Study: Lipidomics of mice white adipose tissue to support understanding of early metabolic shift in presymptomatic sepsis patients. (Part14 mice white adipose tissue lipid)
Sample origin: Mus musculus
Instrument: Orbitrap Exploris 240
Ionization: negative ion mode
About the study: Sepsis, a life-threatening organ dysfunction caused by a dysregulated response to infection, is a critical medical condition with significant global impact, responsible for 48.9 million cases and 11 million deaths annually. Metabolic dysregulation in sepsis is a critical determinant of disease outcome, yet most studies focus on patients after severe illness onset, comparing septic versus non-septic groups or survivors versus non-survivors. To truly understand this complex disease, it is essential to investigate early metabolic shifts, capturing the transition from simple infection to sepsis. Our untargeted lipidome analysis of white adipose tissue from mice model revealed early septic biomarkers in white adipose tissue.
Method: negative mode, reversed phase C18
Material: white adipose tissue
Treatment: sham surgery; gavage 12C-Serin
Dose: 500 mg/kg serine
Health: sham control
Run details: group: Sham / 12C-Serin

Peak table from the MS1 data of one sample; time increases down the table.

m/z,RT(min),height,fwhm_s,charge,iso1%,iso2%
233.155,0.99,1.0e5,9,-,-,-
501.099,1.01,1.7e5,5,1,36,-
562.012,1.01,9.5e4,4,1,45,-
551.983,1.01,8.8e4,8,1,44,68
533.059,1.01,7.9e4,5,-,-,-
493.923,1.02,1.7e5,5,1,30,-
499.943,1.02,1.6e5,3,1,35,-
359.084,1.02,8.8e4,3,-,-,-
483.893,1.02,7.4e4,11,-,-,-
489.050,1.03,4.7e5,4,1,38,20
507.975,1.03,4.2e5,3,1,34,59
518.004,1.03,2.2e5,3,1,49,24
474.998,1.03,1.6e5,3,1,43,26
503.952,1.03,8.0e4,3,-,-,-
295.228,1.04,3.4e5,5,1,18,-
475.052,1.04,8.0e4,5,-,-,-
525.967,1.05,2.7e5,5,-,-,-
293.212,1.05,2.6e5,5,-,-,-
533.999,1.05,1.5e5,2,-,-,-
524.278,1.05,8.0e4,3,-,-,-
515.937,1.06,3.6e5,3,1,39,34
514.939,1.06,1.4e5,4,-,-,-
425.053,1.06,1.1e5,3,-,-,-
866.088,1.07,4.5e5,3,1,49,30
435.082,1.07,3.5e5,3,1,38,-
547.073,1.07,3.0e5,4,1,40,25
203.074,1.07,1.3e5,4,-,-,-
614.020,1.07,1.1e5,4,-,-,-
540.978,1.07,9.8e4,3,-,-,-
508.817,1.07,7.7e4,5,-,-,-
536.043,1.07,7.2e4,3,-,-,-
227.494,1.07,7.1e4,5,-,-,-
576.864,1.07,5.9e4,5,-,-,-
571.973,1.09,4.4e5,4,1,47,53
544.997,1.09,4.3e5,5,1,48,33
534.969,1.09,4.1e5,4,1,36,42
864.089,1.09,3.9e5,3,1,70,-
203.087,1.09,3.9e5,4,-,-,-
530.024,1.09,3.8e5,3,1,40,-
582.002,1.09,3.3e5,4,1,44,34
600.007,1.09,3.2e5,5,1,47,23
509.966,1.09,3.1e5,3,1,31,-
547.939,1.09,2.8e5,5,1,46,94
589.978,1.09,2.8e5,5,1,51,56
571.054,1.09,2.7e5,4,1,41,-
549.010,1.09,2.6e5,3,1,32,-
501.904,1.09,2.2e5,3,-,-,-
845.164,1.09,1.8e5,3,-,-,-
846.165,1.09,1.8e5,3,1,79,-
553.049,1.09,1.7e5,3,-,-,-
505.943,1.09,1.7e5,3,-,-,-
519.078,1.09,1.7e5,4,1,34,-
546.073,1.09,1.6e5,3,-,-,-
475.071,1.09,1.6e5,5,-,-,-
565.997,1.09,1.5e5,3,-,-,-
530.945,1.09,1.2e5,4,-,-,-
477.067,1.09,1.2e5,3,-,-,-
551.934,1.09,1.1e5,4,3,159,-
495.918,1.09,9.8e4,7,-,-,-
201.071,1.09,9.8e4,5,-,-,-
656.067,1.09,9.7e4,3,-,-,-
518.832,1.09,8.4e4,7,-,-,-
461.018,1.09,8.1e4,3,-,-,-
557.964,1.09,7.2e4,6,-,-,-
869.077,1.09,7.0e4,3,-,-,-
343.994,1.09,6.9e4,69,-,-,-
294.216,1.09,6.7e4,5,-,-,-
357.013,1.09,6.0e4,4,-,-,-
206.967,1.09,5.8e4,6,-,-,-
339.200,1.10,2.9e5,9,1,28,-
538.980,1.10,1.1e5,4,-,-,-
555.970,1.10,1.0e5,4,-,-,-
305.917,1.10,9.7e4,7,-,-,-
557.920,1.10,8.2e4,3,-,-,-
421.841,1.10,7.5e4,13,-,-,-
567.995,1.10,7.2e4,3,-,-,-
221.155,1.11,2.0e5,2,-,-,-
500.278,1.11,1.1e5,3,-,-,-
619.786,1.11,8.6e4,35,-,-,-
700.804,1.11,8.3e4,9,-,-,-
337.206,1.11,6.8e4,3,-,-,-
231.932,1.11,6.7e4,36,-,-,-
576.802,1.11,6.6e4,7,-,-,-
398.071,1.12,1.0e5,4,-,-,-
543.915,1.12,7.0e4,3,-,-,-
436.046,1.12,6.1e4,3,-,-,-
476.278,1.13,1.3e5,3,-,-,-
308.907,1.13,8.4e4,35,-,-,-
297.243,1.14,1.4e5,5,-,-,-
562.012,1.14,7.1e4,5,-,-,-
528.273,1.15,2.2e5,3,1,36,-
609.038,1.17,1.1e5,3,1,45,29
255.822,1.18,1.4e5,32,-,-,-
504.273,1.20,5.9e4,3,-,-,-
271.921,1.21,7.2e4,65,-,-,-
283.856,1.21,6.0e4,15,-,-,-
207.837,1.24,4.6e5,34,-,-,-
549.053,1.25,1.1e5,3,1,42,33
567.982,1.26,1.0e5,4,1,44,48
254.957,1.26,8.2e4,26,-,-,-
516.008,1.26,7.8e4,5,-,-,-
520.953,1.26,7.7e4,4,1,47,47
241.946,1.26,6.7e4,25,-,-,-
232.764,1.27,2.9e5,83,-,-,-
501.941,1.27,2.8e5,3,1,30,12
505.980,1.27,1.7e5,5,1,31,-
371.066,1.27,1.1e5,4,1,33,-
530.981,1.27,1.0e5,4,1,32,-
557.956,1.27,1.0e5,5,1,31,55
284.031,1.27,9.1e4,4,-,-,-
461.056,1.27,7.1e4,5,-,-,-
285.028,1.27,6.9e4,3,-,-,-
495.951,1.27,6.9e4,4,-,-,-
575.963,1.27,6.8e4,5,-,-,-
567.942,1.27,6.5e4,7,1,40,51
346.018,1.28,1.2e5,79,-,-,-
571.928,1.28,1.1e5,3,1,53,-
494.106,1.29,6.2e4,18,-,-,-
229.874,1.31,2.0e5,32,-,-,-
228.846,1.32,7.0e4,16,-,-,-
265.850,1.32,6.1e4,17,-,-,-
208.977,1.32,5.8e4,30,-,-,-
472.082,1.33,1.9e5,5,-,-,-
470.085,1.33,1.6e5,5,1,28,-
488.076,1.33,8.9e4,3,-,-,-
496.108,1.34,1.2e5,4,-,-,-
486.080,1.34,9.9e4,4,-,-,-
480.113,1.34,8.6e4,4,-,-,-
482.110,1.34,7.2e4,3,-,-,-
498.105,1.34,6.9e4,4,-,-,-
474.079,1.34,6.0e4,5,-,-,-
426.031,1.35,4.4e5,3,1,24,58
551.983,1.35,4.3e5,3,1,42,63
436.059,1.35,3.5e5,3,1,32,35
519.996,1.35,3.3e5,6,1,40,-
563.069,1.35,3.2e5,4,1,42,23
562.012,1.35,2.8e5,3,1,31,24
530.023,1.35,1.6e5,5,1,36,-
299.044,1.35,1.6e5,7,-,-,-
579.064,1.35,1.1e5,3,1,48,-
499.072,1.35,1.0e5,3,-,-,-
592.021,1.35,8.2e4,3,-,-,-
423.073,1.35,7.5e4,5,-,-,-
477.067,1.35,7.4e4,5,-,-,-
742.181,1.35,6.9e4,3,-,-,-
273.827,1.35,6.0e4,16,-,-,-
515.956,1.36,4.4e5,5,1,27,15
417.135,1.36,4.2e5,3,1,26,-
540.330,1.36,2.8e5,4,1,30,-
298.047,1.36,2.6e5,5,-,-,-
581.997,1.36,2.3e5,4,1,44,-
544.997,1.36,2.1e5,6,1,44,31
587.959,1.36,2.0e5,3,1,35,85
571.971,1.36,1.7e5,5,1,51,92
828.113,1.36,1.4e5,3,1,69,39
534.968,1.36,1.1e5,5,1,56,62
597.989,1.36,9.4e4,3,-,-,-
446.088,1.36,9.3e4,3,-,-,-
571.054,1.36,7.8e4,5,-,-,-
430.025,1.36,6.1e4,3,-,-,-
475.071,1.37,7.6e4,5,-,-,-
547.073,1.37,6.2e4,5,-,-,-
275.824,1.38,6.0e4,3,-,-,-
492.109,1.38,6.0e4,18,-,-,-
571.929,1.39,2.8e5,4,1,43,93
549.016,1.39,1.8e5,4,-,-,-
567.942,1.39,1.5e5,3,-,-,-
569.939,1.39,1.1e5,3,-,-,-
225.008,1.40,1.4e5,4,-,-,-
577.971,1.40,6.6e4,4,-,-,-
313.054,1.40,6.6e4,40,-,-,-
902.131,1.41,3.0e5,3,1,78,-
627.067,1.43,3.3e5,4,-,-,-
625.952,1.43,3.1e5,5,1,41,29
203.074,1.43,2.8e5,4,-,-,-
622.092,1.43,2.7e5,4,1,44,-
593.097,1.43,2.3e5,4,1,51,-
620.093,1.43,2.2e5,5,-,-,-
225.025,1.43,2.1e5,4,-,-,-
240.059,1.43,2.0e5,5,-,-,-
241.056,1.43,2.0e5,5,-,-,-
447.064,1.43,1.9e5,5,-,-,-
230.766,1.43,1.8e5,48,-,-,-
201.071,1.43,1.7e5,3,-,-,-
630.989,1.43,1.6e5,3,-,-,-
641.376,1.43,1.6e5,5,-,-,-
640.017,1.43,1.6e5,4,-,-,-
631.986,1.43,1.6e5,5,-,-,-
629.988,1.43,1.4e5,5,-,-,-
257.768,1.43,1.0e5,5,-,-,-
650.045,1.43,8.5e4,4,-,-,-
608.988,1.44,4.9e5,5,1,61,73
583.986,1.44,4.8e5,5,1,46,-
619.016,1.44,4.5e5,5,1,50,22
621.092,1.44,4.1e5,5,-,-,-
663.997,1.44,4.0e5,5,1,47,45
645.073,1.44,4.0e5,5,1,45,35
674.025,1.44,3.4e5,4,-,-,-
604.042,1.44,3.3e5,5,1,44,-
623.028,1.44,3.0e5,4,-,-,-
